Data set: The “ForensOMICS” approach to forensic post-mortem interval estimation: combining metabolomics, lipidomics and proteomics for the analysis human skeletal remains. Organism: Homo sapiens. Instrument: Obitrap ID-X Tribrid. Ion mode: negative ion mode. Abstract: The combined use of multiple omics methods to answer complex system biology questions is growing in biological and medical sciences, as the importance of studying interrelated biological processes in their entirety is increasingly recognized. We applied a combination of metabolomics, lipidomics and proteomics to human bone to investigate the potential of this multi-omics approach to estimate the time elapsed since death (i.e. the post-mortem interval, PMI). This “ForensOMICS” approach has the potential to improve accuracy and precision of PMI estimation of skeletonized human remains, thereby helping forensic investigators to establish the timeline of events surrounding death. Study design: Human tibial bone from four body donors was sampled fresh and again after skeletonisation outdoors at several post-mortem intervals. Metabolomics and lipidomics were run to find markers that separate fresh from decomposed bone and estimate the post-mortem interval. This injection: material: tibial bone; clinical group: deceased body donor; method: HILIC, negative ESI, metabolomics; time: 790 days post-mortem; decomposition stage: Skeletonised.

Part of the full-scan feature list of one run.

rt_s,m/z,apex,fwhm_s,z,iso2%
236,468.329,5.3e4,15,1,-
236,560.502,3.0e4,11,-,-
236,644.381,2.4e4,24,-,-
238,441.356,4.9e4,6,1,-
238,595.492,2.9e4,6,-,-
238,715.123,2.9e4,5,1,66
238,618.351,2.2e4,19,-,-
240,394.273,3.3e4,7,1,-
240,488.892,2.5e4,6,-,-
241,580.337,2.5e4,6,-,-
242,361.124,5.0e4,171,-,-
242,650.806,2.2e4,7,-,-
243,572.851,3.8e4,9,-,-
243,423.310,1.1e5,5,1,82
243,477.320,8.8e4,6,-,-
243,604.459,4.3e4,9,-,-
243,467.291,3.6e4,4,-,-
243,788.550,3.0e4,6,1,-
244,495.302,8.9e4,6,1,35
244,522.321,4.3e4,7,1,-
244,494.311,3.0e4,6,-,-
244,619.307,2.4e4,9,-,-
245,478.324,3.9e4,5,-,-
245,742.545,3.1e4,6,1,-
247,794.507,6.0e4,6,1,-
247,647.484,4.8e4,8,1,-
247,715.471,2.6e4,14,-,-
247,567.497,3.1e4,4,-,-
248,584.823,3.0e4,15,-,-
249,707.471,3.6e4,6,-,-
250,1021.687,3.8e4,7,1,-
251,505.330,7.7e4,17,-,-
251,692.854,2.3e4,18,-,-
253,573.450,1.0e5,7,1,12
253,808.190,3.8e4,5,-,-
253,691.500,3.1e4,7,-,-
254,439.414,5.0e4,7,1,-
254,664.561,4.5e4,6,1,-
254,871.179,3.2e4,5,-,-
254,495.367,3.0e4,5,-,-
254,1153.707,2.7e4,6,-,-
254,778.511,2.4e4,6,-,-
255,917.170,4.1e4,5,1,82
256,1151.700,1.0e5,7,1,-
256,506.334,3.8e4,16,-,-
257,605.513,2.6e4,10,-,-
257,464.833,2.5e4,9,-,-
257,828.513,4.6e4,6,1,-
257,737.541,3.5e4,5,1,-
258,818.485,3.1e4,6,1,72
258,619.307,2.7e4,6,1,-
258,845.503,6.5e4,5,1,-
258,798.812,2.3e4,65,-,-
259,509.455,8.1e4,9,1,-
259,717.516,4.0e4,6,1,-
259,448.848,2.6e4,8,-,-
259,578.806,2.4e4,3,-,-
260,556.878,3.2e4,20,-,-
261,588.464,2.7e4,4,-,-
261,537.898,2.5e4,19,-,-
264,377.299,2.3e4,20,-,-
265,507.367,3.7e4,6,1,-
265,991.776,2.7e4,6,1,-
265,397.367,1.2e5,22,-,-
268,398.370,3.9e4,19,-,-
268,377.294,4.4e4,5,-,-
268,440.288,2.9e4,5,-,-
269,1033.785,3.9e4,5,1,-
269,413.270,2.2e4,6,-,-
272,656.823,4.4e4,177,-,-
272,646.795,2.3e4,33,-,-
272,536.503,8.7e4,6,1,-
275,549.450,2.5e4,8,-,-
276,644.508,3.5e4,5,1,-
276,913.786,3.4e4,6,1,-
277,717.487,7.3e4,6,1,-
277,593.403,5.8e4,7,1,-
277,1135.703,4.4e4,8,1,43
277,785.474,4.3e4,7,1,-
277,617.489,4.1e4,7,1,56
277,781.484,3.5e4,6,1,-
277,880.649,2.8e4,7,-,-
279,766.563,2.6e4,6,1,-
279,853.462,2.6e4,6,-,-
279,469.378,2.4e4,7,1,-
280,522.320,1.2e5,6,1,-
280,580.529,5.3e4,5,-,-
280,495.302,4.4e4,6,1,48
280,573.317,3.5e4,5,1,-
282,1035.702,2.3e4,4,-,-
282,705.516,3.0e4,7,-,-
283,491.248,3.5e4,18,-,-
284,1133.687,2.9e4,9,-,-
285,763.561,6.1e4,9,-,-
286,575.466,7.4e4,7,1,-
287,461.304,5.3e4,5,1,-
287,1119.709,3.5e4,7,-,-
287,606.414,2.8e4,9,-,-
287,795.500,2.9e4,8,-,-
287,666.456,2.3e4,7,-,-
